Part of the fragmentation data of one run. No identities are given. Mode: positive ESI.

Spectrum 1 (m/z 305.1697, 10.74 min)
123.9778  371
160.9730  309
184.2108  433
187.0298  495
198.9735  424
213.1161  415
235.8919  389
238.9051  318
266.9006  477
275.0414  336
280.9728  530
302.2813  371
303.1406  999
303.3026  469

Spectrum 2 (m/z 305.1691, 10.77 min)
124.0443  232
126.9752  198
129.9856  188
130.0174  212
173.0734  203
199.1030  212
202.0247  251
208.1816  270
220.8822  227
221.9835  188
254.0645  222
258.1845  251
263.1954  212
276.0458  193
284.7505  222
285.2912  193
290.2794  207
292.2759  227
303.1035  999
303.1541  285
303.2243  266
303.3096  207

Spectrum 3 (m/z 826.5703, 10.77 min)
146.9822  952
158.9676  214
184.0731  999
200.9628  228
216.9203  348
226.9509  571
239.1636  269
255.9294  297
256.2350  251
280.2064  232
285.7854  228
341.3174  218
382.0231  223
441.3082  302
443.3096  241
443.9172  237
456.5515  251
457.2872  214
463.2242  311
557.4506  228
573.4905  218
621.4912  418
622.4826  223
631.1343  251
632.2894  269
640.5454  218
643.4756  864
644.4708  627
664.4702  269
691.3498  279
697.4646  381
756.5405  311
757.5473  432
784.3151  218
800.5617  256
824.5480  534

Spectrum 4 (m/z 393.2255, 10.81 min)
107.0705  494
120.9855  589
149.0266  547
158.9598  421
177.0081  568
184.0702  526
217.9202  536
223.0158  589
256.9626  663
270.8049  410
282.8463  589
288.1575  368
297.2314  494
333.2968  715
348.9713  389
349.2835  442
349.3244  526
351.0817  568
351.7754  463
359.7266  421
373.3234  600
374.9666  399
382.0030  463
391.1962  547
391.3174  378
391.3653  999

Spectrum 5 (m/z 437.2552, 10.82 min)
135.1182  947
149.0193  862
155.0090  827
184.8904  758
185.8994  775
216.7559  793
226.9488  758
239.1493  672
267.1506  793
367.3166  706
367.3586  620
369.2179  741
397.4293  689
420.8391  896
426.1081  655
434.2077  655
434.2865  741
435.1700  999
435.2180  775
435.2527  741
435.3528  878

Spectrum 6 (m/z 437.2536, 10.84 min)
105.0687  999
122.0975  809
128.0533  666
149.0232  952
197.0056  618
242.9190  777
265.1772  777
296.3368  761
324.1639  809
338.3938  603
367.3280  571
368.9924  682
399.2359  666
413.2498  682
422.8617  682
424.0941  825
426.2436  587
431.1784  713
434.1455  713
434.2036  713
434.4192  682

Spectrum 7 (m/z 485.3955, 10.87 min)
115.0640  79
118.9526  73
129.0753  76
136.9445  104
139.0056  91
160.9679  88
165.0012  73
172.0724  99
231.0814  76
231.1160  103
233.1286  121
266.2867  109
267.1444  81
268.2921  169
297.1563  96
304.0757  81
308.2914  73
309.2749  79
326.2856  427
327.2761  86
328.2822  74
334.1877  81
336.7530  79
359.1801  81
369.1954  71
382.3678  78
395.2197  88
423.3001  98
441.2942  999
442.2993  604
443.3053  103
463.2620  74
468.3506  131
482.3474  111
483.3018  126
483.3435  81

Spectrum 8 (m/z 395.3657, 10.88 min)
123.9491  34
154.9944  41
158.9601  41
170.1623  36
192.9999  57
199.8813  46
231.0889  46
236.2344  41
237.1526  36
237.7934  53
239.8841  46
267.3072  38
271.0740  40
271.2574  45
281.1931  41
321.1448  46
327.1947  35
358.3325  40
361.8094  45
362.1954  62
368.3780  38
379.3177  47
379.9340  48
380.2559  34
390.3230  37
392.9964  55
393.2105  999
393.3022  45
393.4066  52

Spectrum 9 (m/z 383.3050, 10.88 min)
110.1099  727
121.0995  727
158.9626  493
189.0459  623
191.1855  675
208.0984  713
223.1172  623
230.7443  960
231.1736  804
242.1140  610
257.0541  597
261.1403  545
300.1476  610
315.1020  467
315.1832  701
321.2375  597
337.1732  519
341.2440  779
360.1802  571
363.2867  493
363.9506  558
364.9685  610
367.1419  701
367.3249  467
375.4297  545
380.3839  740
381.2225  960
381.2964  999

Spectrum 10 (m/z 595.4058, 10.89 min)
137.1099  481
158.9617  435
165.0882  426
166.1250  407
174.0826  416
184.0706  481
217.1049  407
221.1188  546
222.1050  407
257.1403  463
261.1306  453
271.0805  518
303.1329  444
305.2704  453
325.0212  407
333.9515  610
345.2283  453
358.3099  416
362.9341  490
444.1478  564
456.8279  435
463.2114  407
500.2904  555
515.9094  555
521.3145  509
525.2923  999
561.5023  490
574.4078  463
579.3965  500
586.1683  426
591.5125  453
592.2918  472
592.3929  444
592.4518  823
593.4064  472
593.4785  472

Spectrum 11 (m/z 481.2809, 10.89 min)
171.0952  42
185.0408  51
216.9203  50
228.1616  57
239.0867  43
264.9833  42
275.1904  54
277.2106  47
292.2963  42
314.7983  42
326.2948  42
331.1725  39
338.1675  43
348.9868  51
351.3657  41
372.1219  50
372.6517  51
373.7278  43
377.9434  49
385.7300  42
409.2444  47
417.1666  43
441.2980  999
442.3006  304
465.4234  60
468.3207  42
479.2545  46
479.2984  63
479.3313  90
479.7427  51

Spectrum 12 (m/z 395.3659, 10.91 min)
100.1103  71
123.1133  69
134.0223  57
137.8471  55
195.1229  82
201.8722  74
207.2368  38
219.1119  64
221.2373  63
232.1397  57
239.0623  60
244.2144  76
245.1200  72
263.2570  69
267.1936  74
272.9116  68
301.3658  66
312.7968  85
328.2070  90
350.3635  64
367.9355  79
369.2112  83
390.8974  61
393.1584  57
393.2096  999
393.2994  116

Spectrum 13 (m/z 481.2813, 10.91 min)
149.0294  119
184.0734  104
226.9464  100
253.0764  87
260.1127  87
275.1614  70
280.2932  89
282.2819  83
293.9690  78
297.1567  85
309.2598  85
315.1562  125
319.8522  89
324.2794  95
397.0219  78
397.1448  100
409.2366  89
412.2283  136
414.8175  85
424.1320  100
439.1186  99
439.2979  72
440.1448  85
441.2943  999
442.2996  504
442.3555  70
459.3107  80
477.2712  66
478.2713  93
478.3085  161
478.4237  87
479.2277  104
479.2639  68
479.3393  70
479.4120  70

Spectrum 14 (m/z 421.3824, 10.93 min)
127.1435  275
149.0205  474
150.0293  245
151.0276  229
189.9690  280
206.1002  255
212.9127  194
216.9246  240
218.9175  214
224.0723  214
226.9559  270
233.7672  189
275.1576  234
278.3415  194
288.1582  245
289.1723  224
292.7797  265
293.1884  229
301.1205  275
322.9015  209
334.9814  204
338.1315  229
361.2762  229
361.6620  224
377.3366  199
378.9925  209
384.1962  270
389.2156  209
394.1689  204
396.7484  214
406.3560  234
417.7888  240
418.3746  234
419.1486  209
419.2455  245
419.2726  999

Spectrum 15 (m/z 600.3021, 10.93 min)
140.9405  372
151.0325  325
155.9347  403
177.0985  519
185.1140  325
229.8930  441
287.2101  480
297.1532  449
349.1821  356
355.2512  310
356.9820  318
400.8643  550
404.3532  364
406.3680  441
421.3545  349
433.1606  380
475.1872  356
511.2928  364
515.4399  395
536.3664  496
537.3621  325
540.3501  341
542.2803  411
557.5120  325
561.3895  380
567.6668  318
585.0662  465
597.3274  527
597.3953  589
597.4316  999
598.4915  403

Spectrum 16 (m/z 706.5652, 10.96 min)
109.9868  95
127.8668  77
146.9793  61
149.9293  64
174.1771  97
184.0722  999
185.0754  211
216.9174  79
226.9545  152
228.2097  76
285.1132  65
320.0370  62
327.2200  70
340.2011  62
359.2897  71
362.9266  64
363.9316  70
412.1392  62
430.9175  164
431.9219  85
433.2432  71
498.9075  80
511.2476  65
540.2850  62
551.0948  74
569.3203  73
572.9830  62
637.5079  83
670.9169  85
679.4305  88
700.5586  68
702.5112  67
703.5536  85
703.5949  74
704.3234  77
704.5051  110

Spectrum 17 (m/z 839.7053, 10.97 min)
146.9769  302
158.9601  114
162.0071  106
163.0165  118
184.0703  104
198.9823  147
226.9504  272
228.9540  116
279.1995  118
288.0095  106
306.6833  108
312.6770  112
355.0711  108
421.3649  382
422.3757  114
425.9570  121
430.9128  104
441.2992  999
442.3002  707
444.3072  102
454.9802  172
498.8898  108
535.6798  104
566.8848  141
622.3488  104
660.8189  106
702.8589  168
711.4692  104
717.4495  110
835.5778  116
836.5500  106
837.0392  102
837.3442  129
837.5575  255
837.6149  129
837.9834  112

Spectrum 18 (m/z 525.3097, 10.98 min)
108.0817  623
122.1042  505
133.0817  451
147.0636  516
149.0170  408
158.9825  591
171.0977  408
201.0727  441
216.9289  548
245.1912  462
264.0447  558
283.3152  537
308.1794  580
320.6848  430
347.0787  441
369.1455  505
380.3385  430
407.2060  462
409.9687  580
419.2778  451
439.1908  473
455.2640  505
455.3151  999
456.3190  591
459.2416  612
464.4381  494
492.2990  688
511.8860  419
519.3171  505
522.6008  677
522.8231  730
523.1324  430
523.1779  441
523.2906  580
523.3682  558

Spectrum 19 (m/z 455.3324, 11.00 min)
155.9741  741
158.0331  838
172.8665  709
175.0179  822
227.1257  644
227.7738  870
233.0130  725
240.1580  612
252.8827  628
263.0466  725
315.1770  999
321.8542  790
326.0150  790
326.8776  693
341.0928  773
343.2088  596
353.2247  757
388.3204  934
390.4089  757
397.9491  580
411.3634  854
417.2635  902
421.2270  580
434.3073  612
436.0338  870
447.1627  887
451.1809  805
452.2029  870
452.2760  677
453.2374  677
453.2842  757

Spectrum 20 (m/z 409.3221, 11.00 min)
153.0904  663
181.8556  432
187.2010  548
202.9841  375
223.1228  605
245.0727  865
294.2652  452
306.9546  615
319.3535  375
336.3585  509
347.7794  490
349.1837  500
351.1712  442
360.3236  375
376.3741  480
382.7812  394
393.3545  384
397.7467  336
406.2789  336
407.1842  999
407.2258  846
407.2532  519
407.2844  730
407.3543  557

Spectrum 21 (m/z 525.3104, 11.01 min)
136.1098  445
151.0517  462
161.0233  470
165.0854  436
167.0835  688
183.2129  403
187.9339  420
208.8076  453
215.0896  453
257.1303  546
265.9813  420
301.1199  445
313.0565  386
313.2642  403
337.1288  470
420.2517  411
426.2191  395
439.2010  470
455.3116  999
455.3826  588
456.2704  386
456.3166  696
457.2185  478
458.9601  445
480.9803  512
482.3295  403
491.2840  403
495.2695  546
506.3150  378
508.4795  386
519.3169  420
522.3088  487
522.5867  621
523.2823  755
523.4080  529
523.4660  403

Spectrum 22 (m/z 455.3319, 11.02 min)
97.0995  584
166.0864  462
171.0065  556
175.0150  999
188.0376  509
237.1278  631
261.1239  452
314.0888  509
315.1707  877
317.1071  546
329.1204  443
329.1772  471
331.0743  565
346.8340  452
347.0230  471
359.9796  481
368.1599  424
394.7924  434
397.0805  462
401.4095  424
406.9168  462
410.9319  452
411.3918  424
412.3203  434
419.7707  452
423.2302  575
428.8024  462
429.6515  537
439.2177  490
439.4137  490
452.2973  641
453.2110  829
453.2915  462
453.3575  773
453.4531  490
453.7937  500

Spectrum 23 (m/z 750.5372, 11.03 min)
118.0148  68
132.0920  61
146.9818  239
159.9824  61
173.1308  58
183.8356  73
184.0724  999
185.0773  131
209.0520  71
227.1198  64
292.2891  56
307.2755  72
322.2863  76
340.2153  63
361.2831  63
409.3120  98
430.9143  73
464.2175  64
465.2383  61
484.3022  58
546.4661  64
566.4766  68
567.4301  83
568.4474  110
576.9130  57
577.7399  61
609.5401  115
613.2788  64
615.8730  56
682.2487  69
684.4412  106
711.3674  58
735.5698  58
740.5151  58
746.6094  77
747.7657  56

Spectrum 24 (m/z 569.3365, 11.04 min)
137.1074  363
158.9662  999
200.1540  261
226.9487  477
226.9819  267
229.0728  250
275.0308  295
276.0389  278
277.0347  255
282.2737  301
282.3080  341
295.0883  267
295.3104  261
312.2967  255
327.2015  255
362.9236  477
363.8742  255
363.9349  267
368.2477  250
393.2049  255
400.2583  329
425.2791  261
430.9016  505
503.2042  284
504.4205  278
504.4550  255
512.3901  335
529.3390  255
548.5273  828
556.5014  272
566.5296  483
566.6346  278
567.3207  448
567.4412  409
567.6251  267
567.7937  284

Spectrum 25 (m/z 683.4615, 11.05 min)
128.1523  718
184.0811  718
194.1481  647
198.9509  703
200.1143  619
226.9498  788
228.0979  563
230.1185  929
233.1889  844
258.1487  563
262.0341  619
289.0157  563
362.9559  563
380.2006  943
410.3548  605
412.9583  619
414.8566  633
430.9237  633
451.2099  605
454.1094  535
489.4375  872
502.2668  788
544.5138  619
577.2515  633
578.2892  549
597.2731  591
613.1647  718
613.2829  619
613.5835  731
649.6442  647
670.3740  999
679.4031  577
679.6028  731
679.7676  633
680.4977  591
681.3182  549

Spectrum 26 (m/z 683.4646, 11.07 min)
108.8544  661
161.1266  577
163.1507  647
184.0665  661
189.1630  886
247.2042  577
255.1654  605
257.7524  577
261.1138  619
343.1236  718
400.9984  999
413.8846  563
430.1087  689
457.2903  872
473.2879  605
477.2565  689
518.6726  591
532.2166  858
581.8301  718
600.3840  605
603.4980  605
612.4652  704
613.3492  577
614.5496  675
618.5065  605
622.9476  591
634.3655  633
651.4099  577
654.4346  619
664.8069  704
666.9066  929
670.1576  577
680.4094  704
680.4455  633
680.5259  605
681.4840  675

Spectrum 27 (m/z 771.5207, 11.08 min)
116.8397  188
124.9986  195
136.0470  205
158.9674  393
164.0066  237
184.0737  596
207.0946  178
226.9500  999
256.9545  230
272.1552  237
277.2098  198
355.1638  181
362.9232  174
430.9128  310
469.9180  188
498.8932  568
523.4546  185
566.8831  397
578.5236  212
593.4915  188
628.5237  185
634.8786  191
679.8335  188
697.6476  185
706.3978  191
707.2494  188
725.3633  181
729.4842  198
756.5983  212
762.6188  171
767.5253  230
768.5824  310
769.3969  171
769.4598  355
769.5118  261
769.7888  251

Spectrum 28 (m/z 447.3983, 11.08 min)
108.9499  388
134.0886  339
175.1205  349
207.1404  485
208.0318  582
210.7985  485
218.8932  427
226.9518  485
242.9229  524
243.9431  407
271.0306  417
283.1707  398
303.1390  485
315.9952  339
319.2252  378
348.8334  534
379.1966  369
381.2907  999
381.3457  446
382.2982  349
393.2043  398
399.2369  466
402.1705  437
403.7000  407
404.1678  349
419.3544  446
430.3522  339
436.4363  417
444.2578  437
444.3353  407
445.1072  475
445.1828  504
445.2404  902
445.3167  630
445.3819  369

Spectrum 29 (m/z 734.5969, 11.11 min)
146.9861  70
158.9646  90
183.9863  61
184.0721  999
185.0814  138
186.0782  116
217.1131  72
219.2200  85
226.9545  67
243.9338  72
261.1299  89
304.1512  63
320.2567  73
343.2378  59
351.2267  86
362.9296  67
371.7486  61
392.9321  70
395.2029  63
402.9369  60
430.9673  73
453.1685  76
466.2422  64
474.2839  60
481.2458  69
609.4753  64
620.2294  70
689.4427  76
730.5274  89
731.2906  65
731.4480  68
731.5396  60
732.0171  74
732.4800  107
732.5613  141
732.6093  60

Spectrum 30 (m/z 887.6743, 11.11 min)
146.9803  180
158.9646  90
165.0902  72
217.0955  78
221.9680  69
226.9525  316
257.0980  87
265.2417  66
265.9680  94
266.0458  70
313.1335  78
339.7488  75
343.2157  73
362.9179  66
452.2796  67
455.0339  90
455.3123  999
456.3167  283
465.2351  114
477.3911  66
517.4137  72
571.4869  69
594.4595  78
598.5524  84
621.2703  79
638.4859  69
731.8126  88
749.2294  82
750.4985  103
756.5653  70
799.5296  73
816.5048  115
818.5179  73
884.7280  87
885.3130  120
887.6835  66

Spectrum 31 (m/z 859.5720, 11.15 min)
122.0930  323
146.9837  511
158.9647  270
184.0733  358
217.9142  288
245.9078  282
272.9862  294
318.9373  276
327.2298  282
332.8790  282
337.1357  282
350.0160  311
351.0441  323
358.3014  294
362.9824  288
384.7293  358
440.9992  347
441.2959  999
517.2102  329
569.4390  300
622.5058  370
627.5043  282
669.4523  294
695.4424  294
724.4990  288
724.8223  306
725.4866  276
727.1218  288
737.4692  317
745.4597  447
754.5695  364
792.5415  306
794.5030  482
857.1811  458
857.5061  335
857.5933  306

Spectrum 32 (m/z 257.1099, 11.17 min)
107.0872  802
114.0292  432
131.0015  592
133.0888  826
165.0651  432
167.0905  654
185.0408  481
210.1554  444
239.1451  999
241.1428  826
250.9474  802
252.8989  752
255.1629  814
255.1881  703

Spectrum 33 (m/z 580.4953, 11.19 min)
149.8220  309
150.1217  345
152.0645  387
160.9730  281
162.9707  394
167.0853  999
167.2114  345
225.9880  309
226.9497  331
236.2392  408
296.3303  366
309.1617  415
344.2529  302
379.9105  288
410.1098  316
441.2876  288
442.1917  302
444.3236  295
446.9275  380
447.8911  288
448.1223  309
471.9007  415
481.2469  302
483.2304  725
489.3901  415
495.3585  281
497.2289  281
511.2742  366
514.3062  429
545.5181  338
561.4076  281
576.8942  366
577.4105  309
577.8217  324
578.2378  345
578.3021  295

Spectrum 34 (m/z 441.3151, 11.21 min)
111.1182  272
133.0196  291
199.0745  316
200.0694  278
217.1045  386
225.1182  259
237.9892  297
242.8787  259
275.1007  575
281.2425  278
289.1681  285
289.2831  398
305.9897  272
308.8850  259
311.9274  297
315.1496  323
317.1883  386
318.0818  234
341.1955  367
372.1557  253
390.0510  278
394.2349  285
395.8878  272
405.3689  240
415.2176  304
419.2203  304
422.2237  240
436.9979  310
438.2396  999
439.2403  816
439.3399  658
439.7596  335

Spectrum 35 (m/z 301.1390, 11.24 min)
157.0490  439
165.0084  483
233.1068  527
252.2690  384
253.2780  395
257.2352  406
260.3139  395
263.1172  450
281.3357  703
282.2795  867
283.1673  999
283.2845  626
299.1445  406
299.2162  516
299.2960  571

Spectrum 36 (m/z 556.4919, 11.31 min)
173.1253  396
182.1479  365
184.8861  500
197.9699  452
209.0201  404
226.9499  753
252.2596  396
264.2678  999
265.2094  468
282.2765  682
287.1484  357
296.3297  381
319.2394  404
352.8985  388
353.1122  365
372.1056  373
375.2167  468
409.1869  373
420.8953  428
427.4105  420
431.1078  428
472.2152  349
480.2427  452
485.2958  452
486.9320  460
489.3915  721
491.2173  404
491.2525  404
519.3344  373
536.5057  975
537.5144  579
553.2297  349
553.3560  373
553.5011  349
553.8475  349
554.4470  436

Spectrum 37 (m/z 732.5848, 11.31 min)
98.9836  74
183.9270  65
184.0716  999
185.0779  119
226.9494  146
252.7970  74
299.1240  67
320.8695  117
407.3539  73
415.2903  93
418.1209  74
430.9159  108
437.1890  67
447.8902  70
499.8976  70
505.3524  107
523.4683  66
524.4748  62
546.4514  65
576.4774  66
577.8492  70
594.8203  74
594.9077  66
660.8938  98
661.9785  66
667.5209  132
668.0067  76
699.4092  65
707.4929  82
728.5107  216
729.4579  117
729.5200  198
729.6318  69
729.9487  73
730.0056  76
730.5147  110

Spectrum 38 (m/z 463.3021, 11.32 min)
127.1475  85
149.0265  111
167.0413  80
167.0747  83
178.0948  114
186.0864  101
217.1044  87
226.9552  97
233.1676  107
260.9435  103
267.1504  95
270.9717  91
275.1699  128
276.1707  91
291.1538  83
317.1775  101
354.9426  107
372.2361  99
373.2078  97
374.1423  87
386.9764  78
389.7130  126
393.2049  355
394.1935  99
395.1635  128
420.3532  85
430.4183  99
452.2755  103
452.7834  99
460.2646  114
460.7215  95
460.9649  109
461.2383  83
461.3244  87
461.4434  142
463.2966  999

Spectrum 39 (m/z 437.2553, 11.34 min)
154.9940  847
171.0690  864
217.0988  626
223.1318  728
255.0196  796
276.1645  712
296.8132  796
298.9661  779
372.3056  610
379.2939  694
392.2902  881
395.2946  712
417.4139  999
434.2328  779
434.3416  644
435.2136  712
435.2823  677

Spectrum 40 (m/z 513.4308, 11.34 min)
125.0232  252
140.1030  234
156.9446  247
158.9574  220
172.0775  257
175.0918  225
190.9020  298
201.0331  234
202.1262  312
218.0815  279
226.9489  435
236.2310  330
280.8725  316
282.6992  220
296.3298  720
297.3329  660
309.9876  270
311.9312  252
320.3275  403
327.2087  275
354.3155  999
355.3260  843
357.3271  293
364.3919  225
375.1710  252
375.9498  279
417.3408  247
449.2366  353
468.4105  284
469.3285  426
470.3274  426
470.3630  261
496.3840  339
510.0420  247
510.4105  243
511.2735  257

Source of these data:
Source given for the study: Homo sapiens
Instrument: maXis
Preparation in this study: Samples extracted with ethyl acetate or methanol; analysed by LC-MS/MS on a maXis qTOF instrument.
Run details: clinical group: cystic fibrosis; extract: methanol
Project: Lung cysticFibrosis tandemMS
